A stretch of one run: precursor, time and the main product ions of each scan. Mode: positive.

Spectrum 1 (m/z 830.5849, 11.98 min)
226.9487=100,356.1517=45,430.9081=50,599.4274=61,719.4570=47
770.5530=69,771.5630=54,827.7059=99,828.5620=52,828.7155=44

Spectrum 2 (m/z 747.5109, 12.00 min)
251.0910=21,494.5667=6,495.5510=4,687.4865=7,709.3774=100
710.3818=38,711.3788=27,744.5338=11,745.5382=9,747.5001=88

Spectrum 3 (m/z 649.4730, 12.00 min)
195.0680=15,213.0739=32,226.9482=22,423.1908=13,430.9124=15
477.3180=35,537.3356=19,589.4487=16,646.4926=19,647.4440=100

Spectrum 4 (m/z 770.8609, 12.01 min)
158.9624=17,226.9512=100,362.9190=11,417.0220=13,430.9088=30
473.0746=11,498.9033=40,566.8922=24,634.8690=16,703.5045=31

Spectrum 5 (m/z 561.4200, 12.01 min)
155.0707=51,158.9612=44,226.9532=71,257.2649=46,292.9689=41
501.3808=40,558.4247=88,558.5643=63,559.3839=86,559.5182=100

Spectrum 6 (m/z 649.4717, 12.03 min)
195.0695=7,226.9525=7,447.9033=7,535.3271=7,536.3267=6
589.4415=6,646.5118=9,647.4485=78,647.5126=9,649.4634=100

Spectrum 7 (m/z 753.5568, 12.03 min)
497.3070=7,693.3438=9,694.3525=5,709.3788=100,710.3828=60
711.3794=90,712.3824=32,713.3812=5,751.5093=5,753.5476=16

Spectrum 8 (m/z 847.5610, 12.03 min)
226.9488=13,259.0790=13,362.9196=8,779.5574=100,780.5647=60
781.5701=30,801.5421=15,802.5347=9,844.5906=15,845.6145=15

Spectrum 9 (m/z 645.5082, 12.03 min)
294.8671=21,305.1781=24,347.1843=23,391.2835=39,423.2054=46
475.2993=29,535.3224=100,643.3687=20,643.4938=47,645.5019=52

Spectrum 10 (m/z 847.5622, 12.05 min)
299.0689=6,369.8879=4,497.3059=4,523.3222=8,779.5652=100
780.5648=44,781.5649=8,802.5576=7,845.6163=8,847.5694=12

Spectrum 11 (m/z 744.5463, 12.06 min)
205.0835=26,233.0808=30,251.0918=100,269.1045=65,684.5180=34
687.4756=56,688.4862=31,709.3762=69,742.5249=61,744.5406=97

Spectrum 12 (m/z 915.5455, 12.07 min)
158.9645=11,220.1001=7,226.9510=9,371.2365=8,523.3198=7
779.5610=100,780.5634=40,780.6765=7,781.5889=17,912.6113=8

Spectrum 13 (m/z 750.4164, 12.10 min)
709.3821=100,710.3861=52,711.3821=54,712.3839=22,747.5035=18
748.5078=12

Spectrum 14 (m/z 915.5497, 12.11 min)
158.9721=12,226.9532=14,249.1587=10,362.9166=14,494.5749=16
522.6042=12,779.5626=100,780.5674=33,781.5823=19,911.6223=11

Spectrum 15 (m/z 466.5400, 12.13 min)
159.9680=7,243.9435=6,270.3162=7,403.1942=9,463.3767=9
464.3751=5,464.5115=13,466.5374=100

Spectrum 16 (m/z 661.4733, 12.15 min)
225.0791=2,320.8687=2,377.1973=2,430.9214=2,437.2096=2
549.3427=5,550.3456=3,658.4999=3,659.5140=3,661.4681=100

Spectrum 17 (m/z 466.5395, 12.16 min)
158.9626=4,160.9613=5,200.0434=6,226.9552=8,379.1064=5
397.0233=6,398.9729=5,449.0199=5,463.3739=6,466.5363=100

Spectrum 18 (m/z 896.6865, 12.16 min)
108.0289=8,226.9534=15,235.1218=7,237.1557=7,395.2763=7
827.7330=11,828.7157=12,893.6114=9,893.7673=8,896.6862=100

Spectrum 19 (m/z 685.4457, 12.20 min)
685.4371=100

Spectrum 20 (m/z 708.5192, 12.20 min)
439.2010=29,495.2651=100,496.2683=29,551.3266=66,552.3328=32
553.3365=15,607.3871=19,663.4533=72,664.4600=43,708.5095=76

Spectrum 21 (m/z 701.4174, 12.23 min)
158.9638=41,226.9502=82,345.1473=13,362.9286=42,430.9117=57
431.9185=11,498.9007=21,567.9103=11,685.4421=12,701.4105=100

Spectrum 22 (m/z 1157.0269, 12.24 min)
167.0287=6,226.9532=18,362.9248=9,491.4009=6,494.5655=100
495.5695=36,496.5662=11,497.5819=5,498.8963=10,950.7714=5

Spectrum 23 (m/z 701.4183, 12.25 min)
120.9895=10,158.9623=43,226.9517=82,294.9406=14,362.9280=19
430.9148=100,498.8947=21,566.8892=24,685.4219=12,686.4453=10

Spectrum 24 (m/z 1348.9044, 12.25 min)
685.4355=100,686.4401=47,687.4380=10,1348.8910=13

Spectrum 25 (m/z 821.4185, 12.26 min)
156.1354=7,161.1073=15,163.1215=7,200.9497=5,226.9498=11
685.4349=100,686.4372=68,687.4415=10,688.4439=10,819.5151=5

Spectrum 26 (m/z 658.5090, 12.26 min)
207.0635=34,225.0759=84,377.1889=18,439.2068=28,489.3176=54
495.2645=43,551.3207=18,601.4421=50,607.3943=21,658.5031=100

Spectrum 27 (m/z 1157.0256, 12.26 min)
226.9504=16,362.9310=7,491.4098=7,494.5061=5,494.5654=100
495.5667=28,496.5730=7,498.8997=15,686.4290=5,783.8205=5

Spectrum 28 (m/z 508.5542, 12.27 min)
114.0895=61,140.8139=71,254.2767=61,257.2624=65,268.3058=64
284.2934=100,330.7904=67,435.2240=65,499.8642=68,506.5201=61

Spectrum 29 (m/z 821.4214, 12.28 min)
156.1391=7,157.1056=8,161.1055=15,162.1197=7,163.1223=9
454.3822=7,685.4385=100,686.4358=63,687.4414=25,819.5172=7

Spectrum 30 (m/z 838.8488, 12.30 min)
177.1369=24,226.9525=100,294.9371=22,362.9284=48,363.9214=19
430.9140=80,566.8824=49,702.8644=57,770.8494=28,838.8445=22

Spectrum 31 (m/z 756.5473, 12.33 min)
226.9494=6,320.1504=10,584.3947=8,685.4367=28,686.4389=18
687.4448=6,696.5159=8,711.3856=7,712.3860=7,756.5375=100

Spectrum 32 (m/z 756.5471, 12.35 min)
226.9529=15,256.1296=13,320.1517=15,584.3875=11,644.4097=13
647.4491=8,685.4316=22,696.5149=12,712.3826=8,756.5374=100

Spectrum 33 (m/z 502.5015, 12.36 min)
90.9797=37,226.9570=100,295.9414=30,296.9524=33,323.3150=30
362.9843=30,391.1816=36,467.7923=36,499.3666=33,500.5170=89

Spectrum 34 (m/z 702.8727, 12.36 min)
158.9629=47,226.9507=95,228.9567=9,362.9280=17,428.9403=12
430.9137=100,439.2549=8,498.9021=20,566.8901=18,645.5063=9

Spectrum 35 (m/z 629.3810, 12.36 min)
94.0657=9,226.9520=15,312.2907=9,341.3718=9,430.9129=8
508.5483=8,525.3045=9,531.5331=12,543.9186=10,629.3723=100

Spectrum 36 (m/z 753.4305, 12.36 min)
320.1526=70,430.9073=46,644.4058=46,685.4306=70,686.4365=53
696.5131=82,709.3785=92,710.3867=55,711.3826=100,712.3880=50

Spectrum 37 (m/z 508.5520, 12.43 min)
256.2644=12,257.2654=3,284.2938=7,285.3052=2,314.3383=2
340.3663=2,440.0045=2,506.5332=2,506.5689=3,508.5457=100

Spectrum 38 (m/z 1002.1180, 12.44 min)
226.9507=17,362.9263=18,494.5651=100,495.5688=39,522.5947=54
523.6014=27,702.8864=14,838.8236=15,866.5000=12,866.5568=12

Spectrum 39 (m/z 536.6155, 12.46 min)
239.0454=45,240.2655=44,254.2791=40,283.2867=50,284.2944=73
334.9180=44,447.9032=45,493.5404=47,533.5377=50,534.5537=100

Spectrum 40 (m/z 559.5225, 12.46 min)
156.9874=8,218.9284=8,226.9542=15,269.1239=11,421.9023=7
493.3826=9,555.8408=9,557.5452=16,557.6441=11,559.5159=100

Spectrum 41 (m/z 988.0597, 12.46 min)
226.9515=32,243.9415=13,362.9189=11,430.9156=17,480.5076=86
481.5193=32,508.5431=100,509.5446=30,509.8306=12,510.5489=12

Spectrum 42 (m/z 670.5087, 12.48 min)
158.9616=20,226.9508=34,316.1003=10,430.9139=13,446.2467=14
558.3695=33,558.4097=13,559.3699=16,667.6060=12,670.5008=100

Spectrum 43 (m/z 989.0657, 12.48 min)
226.9507=25,362.9260=14,430.9099=12,480.5124=100,481.5207=38
482.5268=25,508.5428=72,509.5484=41,522.5964=19,523.5933=14

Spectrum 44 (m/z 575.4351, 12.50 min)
158.9636=64,189.1697=51,226.9503=64,233.0792=51,295.1940=59
320.8630=49,463.2984=94,464.3001=78,573.3898=100,573.5697=69

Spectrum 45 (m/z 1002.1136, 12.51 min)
226.9516=27,294.9420=9,430.9130=11,494.5635=100,495.5661=42
522.5947=78,523.5951=38,524.5932=15,702.8583=13,865.5180=12

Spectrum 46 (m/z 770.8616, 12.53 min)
108.0856=9,158.9652=37,159.9716=10,226.9546=100,294.9476=10
362.9305=26,430.9221=60,498.9054=47,566.8920=17,634.8835=24

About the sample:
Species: Cyanobacteria
Mass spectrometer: maXis
Preparation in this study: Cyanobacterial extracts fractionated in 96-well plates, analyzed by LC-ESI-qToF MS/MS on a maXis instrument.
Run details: method: LC-ESI-qToF MS/MS, maXis
Study: Cyanobacteria
